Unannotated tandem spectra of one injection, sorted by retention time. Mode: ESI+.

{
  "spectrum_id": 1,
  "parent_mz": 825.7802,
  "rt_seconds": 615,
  "peak_list": [[551.4961,100],[552.4990,78],[579.5274,56],[549.4874,50],[580.5294,47],[525.4811,47],[550.4897,47],[526.4825,34],[523.4736,33],[577.5182,33],[524.4767,33],[578.5195,22],[553.5123,19],[554.5151,14]]
}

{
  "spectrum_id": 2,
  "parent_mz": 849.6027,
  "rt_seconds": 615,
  "peak_list": [[576.5082,100],[550.4923,66],[575.5040,57],[549.4886,43],[552.5073,37],[578.5226,34],[604.5374,30],[551.5031,26],[577.5186,20],[603.5338,16],[832.7452,6],[548.4761,5]]
}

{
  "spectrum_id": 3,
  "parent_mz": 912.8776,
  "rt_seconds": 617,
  "peak_list": [[615.5357,100],[599.5039,65],[894.8651,57],[895.7699,50],[575.5052,28],[601.5206,25],[613.5176,22],[573.4900,12],[612.6116,8],[614.6270,6],[603.5359,6],[262.2534,5],[263.2403,5]]
}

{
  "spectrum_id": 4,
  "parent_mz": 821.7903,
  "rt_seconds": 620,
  "peak_list": [[576.5077,100],[548.4766,99],[524.4764,80],[547.4733,49],[523.4736,47],[575.5038,42],[604.5394,11],[522.4608,11],[550.4909,7],[521.4581,6],[520.4450,6],[578.5230,5]]
}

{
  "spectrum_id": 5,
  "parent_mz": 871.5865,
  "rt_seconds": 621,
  "peak_list": [[575.5038,100],[550.4917,59],[854.7360,48],[549.4918,43],[576.5062,41],[599.4990,39],[573.4894,38],[264.2694,38],[598.4925,36],[574.4938,31],[524.4739,29],[855.7406,25],[601.5198,23],[523.4714,19]]
}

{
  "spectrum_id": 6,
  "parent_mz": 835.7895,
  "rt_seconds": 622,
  "peak_list": [[576.5076,100],[562.4921,87],[538.4918,79],[537.4901,45],[575.5062,44],[561.4906,41],[536.4771,23],[590.5259,18],[564.5045,18],[535.4702,16],[548.4767,13],[563.5013,8],[550.4927,7],[547.4715,7]]
}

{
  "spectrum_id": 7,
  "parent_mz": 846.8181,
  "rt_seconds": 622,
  "peak_list": [[549.4886,100],[601.5199,74],[573.4883,71],[547.4727,67],[575.5038,67],[829.7294,18],[263.2372,5],[844.0691,4]]
}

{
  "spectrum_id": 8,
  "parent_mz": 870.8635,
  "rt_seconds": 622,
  "peak_list": [[870.8621,100],[549.4872,23],[264.2696,17],[614.6229,16],[575.5027,13],[573.4850,12],[601.5183,11],[523.4720,9],[547.4684,9],[597.4889,9],[853.7316,9],[599.5023,5],[571.4752,4],[625.5234,3]]
}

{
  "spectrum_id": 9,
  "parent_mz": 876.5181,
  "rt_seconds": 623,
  "peak_list": [[577.5168,100],[576.5071,88],[575.5031,86],[601.5173,84],[602.5229,69],[578.5204,54],[603.5285,42],[874.7871,21],[579.5262,18],[600.5107,12],[858.7573,10],[604.5347,9],[859.7613,7],[265.2521,7]]
}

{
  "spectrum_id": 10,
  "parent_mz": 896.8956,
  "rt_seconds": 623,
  "peak_list": [[575.5040,100],[599.5035,46],[879.7438,38],[623.5035,30],[287.2370,8],[313.2737,7],[597.4871,7],[612.6070,7],[262.2538,6],[601.5196,6],[337.2740,6],[614.6224,5],[269.2266,5],[264.2683,5]]
}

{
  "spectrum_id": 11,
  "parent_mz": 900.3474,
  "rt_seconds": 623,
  "peak_list": [[602.5234,100],[600.5081,61],[601.5193,59],[882.7614,41],[599.5035,30],[603.5327,8],[883.7656,4]]
}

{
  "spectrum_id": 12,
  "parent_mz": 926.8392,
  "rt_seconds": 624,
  "peak_list": [[909.7845,100],[629.5461,78],[627.5287,72],[604.5383,39],[628.5391,38],[605.5439,37],[601.5151,36],[603.5305,35],[626.5237,29],[602.5239,23],[653.5413,18],[599.5038,17],[577.5101,16],[576.5083,14]]
}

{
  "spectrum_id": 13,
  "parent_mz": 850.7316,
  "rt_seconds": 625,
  "peak_list": [[577.5111,100],[576.5076,84],[551.4979,42],[552.5075,37],[553.5106,35],[550.4916,30],[575.5037,24],[579.5258,17],[605.5400,16],[578.5224,15],[549.4866,11],[604.5383,11],[833.7513,4]]
}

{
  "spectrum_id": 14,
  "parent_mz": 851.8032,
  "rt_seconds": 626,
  "peak_list": [[577.5101,100],[578.5134,97],[576.5060,53],[552.5003,47],[553.5100,38],[551.4952,36],[554.5131,26],[550.4907,19],[579.5261,15],[580.5282,13],[606.5450,12],[605.5416,12],[575.5025,10],[549.4838,7]]
}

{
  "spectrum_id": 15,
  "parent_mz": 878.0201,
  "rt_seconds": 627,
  "peak_list": [[578.5172,100],[577.5115,90],[603.5266,78],[604.5298,73],[579.5256,70],[580.5279,54],[576.5066,45],[602.5220,40],[860.7670,26],[575.5023,11],[605.5417,8],[601.5181,7],[606.5458,7],[875.0082,6]]
}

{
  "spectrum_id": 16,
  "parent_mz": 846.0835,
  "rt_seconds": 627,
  "peak_list": [[828.7208,100],[573.4791,88],[547.4884,81],[548.4730,79],[601.5259,70],[589.4698,69],[575.4965,69],[599.5001,55],[563.5038,48],[829.7260,47],[549.4998,43],[589.5294,40],[575.5178,39],[551.5020,38]]
}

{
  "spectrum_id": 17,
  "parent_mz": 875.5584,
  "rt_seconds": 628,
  "peak_list": [[602.5225,100],[576.5070,98],[578.5225,83],[575.5034,64],[601.5189,63],[577.5179,59],[858.7592,19],[604.5379,10],[603.5339,7],[857.7581,4]]
}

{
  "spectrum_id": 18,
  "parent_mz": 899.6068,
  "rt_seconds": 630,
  "peak_list": [[602.5229,100],[600.5076,65],[601.5198,58],[882.7633,47],[599.5040,37],[604.5381,4]]
}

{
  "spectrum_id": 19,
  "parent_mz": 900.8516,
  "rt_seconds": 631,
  "peak_list": [[601.5184,100],[603.5325,70],[883.7734,40],[602.5266,19],[599.5035,17],[600.5076,10],[865.7637,6],[897.9420,5],[339.2903,5],[263.2377,5],[265.2533,5]]
}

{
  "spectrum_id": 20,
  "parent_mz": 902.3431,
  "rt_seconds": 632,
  "peak_list": [[602.5235,100],[604.5385,58],[601.5194,52],[603.5344,33],[884.7791,18],[600.5077,6]]
}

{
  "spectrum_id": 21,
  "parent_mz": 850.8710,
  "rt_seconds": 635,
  "peak_list": [[577.5167,100],[551.5029,52],[576.5067,29],[553.5092,14],[552.5066,14],[575.5027,9],[549.4861,6],[605.5462,6],[550.4901,5],[579.5264,4]]
}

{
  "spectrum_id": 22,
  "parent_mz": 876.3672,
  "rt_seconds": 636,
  "peak_list": [[602.5213,100],[576.5051,92],[578.5211,79],[577.5175,60],[575.5032,51],[601.5178,41],[858.7598,17],[603.5321,13],[604.5383,9],[551.5023,5],[579.5225,5]]
}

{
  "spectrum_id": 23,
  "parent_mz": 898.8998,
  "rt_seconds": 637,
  "peak_list": [[577.5187,100],[599.5027,45],[601.5182,40],[881.7591,40],[625.5178,38],[551.5015,12],[287.2372,9],[898.8868,9],[575.5035,8],[313.2742,7],[339.2888,6],[603.5339,5],[269.2271,5],[203.1800,5]]
}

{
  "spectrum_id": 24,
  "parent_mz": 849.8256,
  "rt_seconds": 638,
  "peak_list": [[576.5076,100],[575.5037,49],[552.5071,46],[551.5034,25],[550.4897,6],[604.5384,5],[578.5222,4]]
}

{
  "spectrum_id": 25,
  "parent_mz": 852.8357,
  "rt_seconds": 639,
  "peak_list": [[579.5259,100],[578.5223,84],[552.5067,43],[553.5101,42],[577.5187,25],[551.5015,16]]
}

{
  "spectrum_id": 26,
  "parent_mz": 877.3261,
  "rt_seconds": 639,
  "peak_list": [[577.5182,100],[603.5321,68],[579.5274,18],[578.5219,17],[576.5073,13],[602.5225,13],[575.5034,10],[859.7691,6]]
}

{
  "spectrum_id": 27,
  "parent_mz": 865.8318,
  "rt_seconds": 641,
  "peak_list": [[566.5201,100],[592.5367,96],[578.5211,84],[565.5136,74],[591.5306,60],[577.5174,54],[564.5073,35],[606.5461,30],[567.5253,25],[605.5421,23],[590.5208,19],[568.5295,16],[563.5020,15],[576.5099,12]]
}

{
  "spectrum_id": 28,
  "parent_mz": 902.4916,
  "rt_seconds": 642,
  "peak_list": [[602.5226,100],[603.5333,99],[604.5382,71],[601.5189,59],[884.7794,25],[605.5442,21],[600.5059,15],[885.7849,14],[599.5023,7]]
}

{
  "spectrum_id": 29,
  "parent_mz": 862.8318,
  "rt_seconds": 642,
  "peak_list": [[589.5204,100],[563.5048,98],[575.5047,82],[565.5201,76],[603.5352,54],[577.5191,29],[561.4881,16],[591.5363,7],[845.7614,5]]
}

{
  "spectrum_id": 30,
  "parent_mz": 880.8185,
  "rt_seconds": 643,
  "peak_list": [[880.8141,100],[580.5291,26],[579.5245,21],[581.5322,17],[606.5436,16],[607.5461,11],[605.5416,11],[578.5198,10],[604.5353,4],[577.5167,4],[589.5233,2],[603.5353,2],[565.5178,2],[563.4990,2]]
}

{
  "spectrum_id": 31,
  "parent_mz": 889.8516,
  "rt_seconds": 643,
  "peak_list": [[590.5231,100],[602.5233,88],[592.5388,85],[589.5192,51],[591.5352,45],[601.5203,41],[604.5375,20],[872.7776,19],[616.5363,16],[576.5065,13],[603.5347,9],[575.5040,7],[615.5351,6],[588.5085,5]]
}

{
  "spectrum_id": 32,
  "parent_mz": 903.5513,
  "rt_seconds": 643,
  "peak_list": [[604.5389,100],[603.5348,94],[605.5477,19],[601.5186,18],[602.5227,18],[606.5528,15],[886.7968,8],[885.7868,5]]
}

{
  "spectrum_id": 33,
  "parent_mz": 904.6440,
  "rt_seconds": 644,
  "peak_list": [[604.5391,100],[605.5432,99],[603.5336,48],[602.5237,15],[606.5543,15],[607.5555,13],[887.7967,10],[601.5199,5]]
}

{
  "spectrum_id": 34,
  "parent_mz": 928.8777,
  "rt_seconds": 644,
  "peak_list": [[629.5503,100],[631.5654,62],[601.5196,62],[911.8018,40],[603.5332,28],[628.5381,13],[655.5584,10],[630.5538,9],[578.5242,9],[627.5331,9],[579.5244,8],[605.5444,7],[654.5526,7],[604.5397,6]]
}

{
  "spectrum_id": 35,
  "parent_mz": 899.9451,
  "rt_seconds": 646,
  "peak_list": [[602.5212,100],[601.5188,66],[600.5090,66],[599.5081,34],[882.7687,24],[589.5116,16],[591.5227,12],[603.5297,12],[591.5350,11],[575.5017,11],[605.5488,10],[615.5317,9],[617.5156,7],[552.5129,7]]
}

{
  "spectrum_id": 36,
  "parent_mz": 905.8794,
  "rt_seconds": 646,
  "peak_list": [[605.5427,100],[606.5461,84],[604.5378,64],[603.5305,24],[607.5581,13],[888.8005,10],[608.5605,9],[602.5223,8]]
}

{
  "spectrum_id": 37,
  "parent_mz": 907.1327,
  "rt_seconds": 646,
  "peak_list": [[606.5451,100],[605.5415,78],[607.5507,63],[604.5331,46],[603.5314,14],[608.5609,13],[889.8103,10],[609.5661,7]]
}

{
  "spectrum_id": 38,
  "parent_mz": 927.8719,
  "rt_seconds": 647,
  "peak_list": [[606.5551,100],[910.7955,82],[628.5394,65],[605.5505,59],[654.5542,43],[626.5243,40],[578.5240,37],[627.5353,35],[577.5187,24],[604.5393,23],[625.5196,18],[653.5522,17],[603.5369,13],[287.2377,11]]
}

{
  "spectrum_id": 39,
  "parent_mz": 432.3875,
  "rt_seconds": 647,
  "peak_list": [[432.3859,100],[166.0957,13],[167.0954,11],[165.0913,10],[164.0831,3],[205.1286,3],[206.1250,2],[404.3524,2],[138.0983,2],[137.0974,2],[192.1022,1],[136.0848,1],[121.0669,1],[124.0536,1]]
}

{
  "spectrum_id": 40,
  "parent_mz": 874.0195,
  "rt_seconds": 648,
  "peak_list": [[576.5103,100],[600.5036,60],[591.5368,58],[603.5298,44],[856.7483,42],[599.5096,33],[575.5059,30],[574.4921,22],[579.5369,19],[577.5229,14],[573.4803,14],[617.5609,13],[602.5175,13],[593.5535,13]]
}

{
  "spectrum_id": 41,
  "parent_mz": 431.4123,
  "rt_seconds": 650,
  "peak_list": [[165.0911,100],[166.0950,58],[164.0837,33],[205.1228,12],[167.0977,11],[206.1258,10],[137.0955,9],[136.0887,6],[164.1141,5],[178.0951,4]]
}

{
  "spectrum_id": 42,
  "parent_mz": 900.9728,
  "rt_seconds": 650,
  "peak_list": [[601.5200,100],[603.5340,66],[579.5347,64],[599.5031,28],[883.7714,27],[627.5349,22],[287.2375,7],[269.2268,4],[602.5231,4]]
}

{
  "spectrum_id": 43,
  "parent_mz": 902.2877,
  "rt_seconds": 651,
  "peak_list": [[603.5345,100],[601.5198,66],[605.5484,64],[885.7933,20],[604.5390,8],[602.5216,6],[629.5517,6],[575.5048,5]]
}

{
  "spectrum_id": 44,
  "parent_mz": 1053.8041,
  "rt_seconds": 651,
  "peak_list": [[603.5318,100],[601.5175,82],[605.5474,80],[1053.8014,56],[195.0363,55],[629.5497,23],[575.4993,16],[265.2533,16],[577.5164,12],[885.7902,11],[263.2355,8],[339.2859,7],[267.2695,6],[341.3044,6]]
}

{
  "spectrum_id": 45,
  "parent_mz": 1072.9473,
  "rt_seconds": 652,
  "peak_list": [[1072.9458,100],[799.6809,20],[575.5023,13],[773.6655,12],[601.5168,11],[775.6823,10],[827.7136,7],[549.4833,6],[577.5148,6],[547.4719,5],[855.7438,5],[603.5341,5],[1055.9149,4],[519.4393,4]]
}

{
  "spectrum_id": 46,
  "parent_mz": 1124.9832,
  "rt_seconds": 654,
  "peak_list": [[1124.9774,100],[851.7088,21],[827.7120,16],[825.6961,13],[601.5200,12],[575.5046,10],[853.7265,10],[571.4691,7],[599.5061,6],[573.4915,5],[603.5360,4],[879.7453,4],[597.4870,4],[1107.9509,3]]
}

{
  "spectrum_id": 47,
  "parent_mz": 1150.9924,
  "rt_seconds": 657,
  "peak_list": [[1150.9966,100],[853.7271,27],[877.7289,22],[851.7149,11],[599.5013,10],[575.5050,8],[597.4872,7],[601.5164,6],[573.4846,6],[829.7260,4],[577.5198,3],[879.7363,3],[1133.9547,3],[571.4698,3]]
}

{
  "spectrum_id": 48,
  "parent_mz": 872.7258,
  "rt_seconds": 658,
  "peak_list": [[575.5038,100],[599.5037,57],[854.7141,53],[855.7391,32],[573.4879,17],[601.5188,16],[577.5192,9],[616.4979,7],[578.5231,5],[629.4562,5],[589.4225,4],[588.4180,4],[590.4863,4]]
}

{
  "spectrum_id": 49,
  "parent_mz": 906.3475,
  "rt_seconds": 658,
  "peak_list": [[606.5536,100],[604.5381,93],[605.5498,52],[603.5344,44],[608.5684,25],[607.5646,15],[632.5683,13],[576.5066,7],[631.5662,5],[575.5023,5]]
}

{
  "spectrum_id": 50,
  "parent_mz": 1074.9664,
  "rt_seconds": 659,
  "peak_list": [[1074.9633,100],[577.5202,26],[801.6964,25],[575.5036,16],[685.6126,13],[551.5042,12],[549.4861,8],[545.4546,8],[523.4736,8],[599.5041,8],[573.4863,7],[603.5338,7],[547.4721,7],[775.6789,5]]
}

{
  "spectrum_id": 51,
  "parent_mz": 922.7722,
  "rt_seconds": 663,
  "peak_list": [[922.7722,100],[577.5179,23],[615.4983,11],[621.5708,10],[623.5883,9],[589.4826,8],[622.5839,8],[871.7409,7],[620.5699,6],[607.5574,6],[493.3902,5],[606.5538,5],[649.6050,5],[578.5207,4]]
}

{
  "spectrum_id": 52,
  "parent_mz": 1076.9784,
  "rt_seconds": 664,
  "peak_list": [[1076.9814,100],[523.4736,27],[803.7137,26],[549.4877,20],[547.4723,20],[551.5057,20],[575.5047,18],[687.6276,17],[685.6116,16],[601.5186,14],[577.5226,13],[521.4573,7],[831.7449,7],[1059.9561,6]]
}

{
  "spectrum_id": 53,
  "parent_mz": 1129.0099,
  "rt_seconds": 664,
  "peak_list": [[1129.0114,100],[855.7451,95],[575.5043,80],[829.7292,48],[601.5200,44],[831.7444,37],[577.5198,32],[573.4888,24],[1111.9856,19],[549.4890,18],[603.5352,16],[599.5048,14],[857.7601,12],[551.5039,11]]
}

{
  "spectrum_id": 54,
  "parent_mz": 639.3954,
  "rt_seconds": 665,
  "peak_list": [[639.3986,100],[195.0370,41],[445.3662,21],[621.3887,13],[116.9689,6],[177.0929,3],[604.5378,3],[417.3868,2],[339.2952,2]]
}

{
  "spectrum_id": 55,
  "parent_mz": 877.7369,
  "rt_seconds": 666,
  "peak_list": [[578.5231,100],[604.5386,73],[577.5181,55],[603.5352,36],[576.5073,15],[580.5366,12],[579.5292,9],[575.5038,6],[597.4830,5],[860.7759,4]]
}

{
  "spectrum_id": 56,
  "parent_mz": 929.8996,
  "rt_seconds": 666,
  "peak_list": [[630.5530,100],[632.5701,93],[647.5975,82],[621.5794,79],[602.5214,71],[619.5663,67],[894.7235,63],[878.7299,60],[605.5480,53],[912.8110,53],[614.4876,51],[577.5195,51],[629.5522,47],[601.5204,45]]
}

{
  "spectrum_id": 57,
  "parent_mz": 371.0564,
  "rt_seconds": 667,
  "peak_list": [[195.0363,100],[371.0554,85],[116.9694,48],[329.0123,22],[268.9553,18],[310.9958,14],[355.0726,8],[294.9995,7],[353.0440,6]]
}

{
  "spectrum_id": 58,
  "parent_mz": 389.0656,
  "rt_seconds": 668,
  "peak_list": [[195.0365,100],[116.9690,37],[371.0544,16],[389.0623,5],[134.9790,4]]
}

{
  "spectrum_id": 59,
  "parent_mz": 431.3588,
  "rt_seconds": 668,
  "peak_list": [[165.0914,100],[166.0948,93],[237.0835,48],[195.0361,40],[167.0970,36],[164.1158,19],[206.1252,18],[413.3673,16],[403.3507,16],[163.1122,15],[192.1099,14],[116.9693,14],[205.1226,13],[177.0915,13]]
}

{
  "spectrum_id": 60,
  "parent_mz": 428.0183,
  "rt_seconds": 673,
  "peak_list": [[165.0918,100],[205.1218,37],[163.1073,27],[201.1265,25],[411.3625,19],[121.1025,16],[203.1461,14],[359.2978,14],[149.0990,13],[317.2597,13],[303.2350,12],[203.1054,10],[191.1060,7],[189.1260,7]]
}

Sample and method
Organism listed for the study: Homo sapiens/Rattus norvegicus
Method: QTOF positive mode
Project: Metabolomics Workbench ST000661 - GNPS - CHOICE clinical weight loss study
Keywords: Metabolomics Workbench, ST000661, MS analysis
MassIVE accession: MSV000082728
